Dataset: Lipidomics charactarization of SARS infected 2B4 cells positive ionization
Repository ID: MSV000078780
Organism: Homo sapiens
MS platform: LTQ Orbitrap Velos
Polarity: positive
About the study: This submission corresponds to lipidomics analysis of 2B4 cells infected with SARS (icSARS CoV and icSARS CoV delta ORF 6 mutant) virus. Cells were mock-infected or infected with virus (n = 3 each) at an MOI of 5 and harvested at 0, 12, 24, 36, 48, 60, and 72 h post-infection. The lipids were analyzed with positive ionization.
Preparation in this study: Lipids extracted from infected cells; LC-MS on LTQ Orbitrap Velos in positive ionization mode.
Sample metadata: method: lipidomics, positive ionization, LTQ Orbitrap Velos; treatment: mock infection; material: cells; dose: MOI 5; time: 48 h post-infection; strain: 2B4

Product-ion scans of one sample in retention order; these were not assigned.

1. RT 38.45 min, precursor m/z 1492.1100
759.622 100 | 733.613 88 | 760.628 66 | 732.603 55 | 734.616 55
758.616 50 | 773.623 13 | 747.686 12 | 1433.193 11 | 774.691 8

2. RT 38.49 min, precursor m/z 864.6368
522.523 100 | 184.073 54 | 284.294 20 | 256.263 10 | 266.284 9
302.307 5 | 185.078 5 | 540.539 5 | 504.512 3 | 644.141 3

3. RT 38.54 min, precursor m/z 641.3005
624.224 100 | 267.250 64 | 339.999 18 | 249.299 3

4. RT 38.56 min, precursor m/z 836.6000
184.024 100 | 184.984 21 | 651.563 15 | 185.988 4

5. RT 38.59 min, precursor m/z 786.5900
184.073 100 | 185.077 22 | 186.077 11 | 125.000 3

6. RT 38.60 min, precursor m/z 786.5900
184.034 100 | 185.018 25 | 743.520 13 | 645.550 12 | 186.011 12
727.489 3

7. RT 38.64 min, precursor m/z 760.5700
184.054 100 | 185.025 27 | 186.055 11

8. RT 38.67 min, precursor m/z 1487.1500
782.615 100 | 965.680 88 | 705.651 59 | 796.652 9 | 784.719 7
783.771 5 | 966.649 5 | 967.752 5 | 703.699 5 | 704.734 5

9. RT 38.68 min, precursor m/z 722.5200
364.272 100 | 359.264 31 | 362.251 18 | 704.553 18 | 184.046 10
361.268 6 | 598.558 5 | 185.036 4 | 581.558 2

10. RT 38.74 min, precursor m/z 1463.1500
758.600 100 | 941.677 83 | 705.617 63 | 772.693 8 | 759.702 4
942.677 4 | 704.641 3 | 719.704 3 | 1404.205 2 | 861.692 2

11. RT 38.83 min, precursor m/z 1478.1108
758.613 100 | 720.598 82 | 746.594 16 | 772.655 14 | 734.534 11
732.559 11 | 941.714 6 | 1419.091 6 | 903.751 4 | 760.577 3

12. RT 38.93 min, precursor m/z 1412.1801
706.637 100 | 705.636 54 | 707.626 53 | 889.686 50 | 890.698 41
888.734 17 | 720.724 6 | 721.633 3

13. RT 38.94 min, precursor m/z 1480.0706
759.598 100 | 721.580 65 | 760.586 59 | 758.605 59 | 720.561 50
722.631 41 | 774.692 14 | 747.703 12 | 773.756 12 | 1421.171 12

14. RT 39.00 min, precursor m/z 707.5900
184.048 100 | 185.042 30 | 186.021 12 | 689.619 8

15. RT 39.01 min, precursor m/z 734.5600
184.004 100 | 184.990 28 | 185.994 11 | 350.203 5

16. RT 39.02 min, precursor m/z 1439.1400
733.597 100 | 916.681 84 | 706.644 78 | 917.676 68 | 732.603 68
734.595 61 | 707.617 42 | 705.609 35 | 915.688 29 | 747.626 8

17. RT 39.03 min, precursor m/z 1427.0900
721.556 100 | 905.714 70 | 904.631 68 | 720.611 55 | 706.644 54
722.628 42 | 707.661 31 | 705.725 24 | 903.748 20 | 708.474 8

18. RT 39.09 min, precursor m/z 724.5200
365.265 100 | 364.281 72 | 366.266 56 | 706.556 34 | 360.259 31
361.272 23 | 359.276 18 | 668.400 8 | 583.561 4 | 267.248 2

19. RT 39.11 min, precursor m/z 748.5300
390.265 100 | 359.273 29 | 730.584 17 | 388.275 12 | 184.061 6
362.259 4 | 607.540 4 | 390.935 4 | 361.280 3

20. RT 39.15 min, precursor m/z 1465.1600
759.630 100 | 942.690 83 | 943.669 68 | 706.639 64 | 758.610 54
760.609 53 | 707.625 42 | 705.623 33 | 941.681 32 | 732.598 17

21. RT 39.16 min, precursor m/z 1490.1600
732.674 100 | 784.603 87 | 758.629 86 | 785.703 81 | 968.728 79
967.708 60 | 706.619 42 | 705.631 38 | 746.665 13 | 772.702 10

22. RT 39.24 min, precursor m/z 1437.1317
732.564 100 | 915.619 96 | 705.596 73 | 746.564 9 | 719.590 4
888.653 3 | 916.733 3

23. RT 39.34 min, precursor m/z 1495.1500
790.611 100 | 973.704 69 | 705.632 56 | 804.636 7 | 791.489 3
719.703 3

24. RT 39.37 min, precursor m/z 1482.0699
760.730 100 | 758.617 49 | 722.747 48 | 1228.279 44 | 790.870 41
721.645 36 | 720.765 31 | 777.675 30 | 759.689 28 | 735.169 28

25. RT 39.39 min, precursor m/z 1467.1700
760.651 100 | 761.654 95 | 944.759 83 | 759.648 64 | 707.733 63
945.849 63 | 943.723 63 | 762.641 52 | 706.656 48 | 708.660 47

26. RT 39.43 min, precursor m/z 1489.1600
784.656 100 | 967.729 88 | 705.662 60 | 798.700 10 | 966.828 7
783.736 6 | 782.564 5 | 706.691 3 | 968.770 3 | 719.709 3

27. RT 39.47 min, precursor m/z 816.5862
184.031 100 | 550.359 17 | 675.574 14 | 631.637 12 | 506.410 3
184.812 2 | 756.639 2

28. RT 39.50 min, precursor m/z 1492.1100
759.638 100 | 733.605 90 | 760.663 72 | 732.605 57 | 734.632 54
758.614 53 | 785.655 48 | 786.643 39 | 969.721 35 | 707.684 30

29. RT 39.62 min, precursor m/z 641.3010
624.304 100 | 267.226 76 | 585.440 31 | 339.986 26 | 623.643 21
584.379 11 | 249.248 4 | 622.472 4 | 529.351 3 | 355.426 3

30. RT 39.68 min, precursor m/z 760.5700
184.041 100 | 185.048 27 | 186.020 10
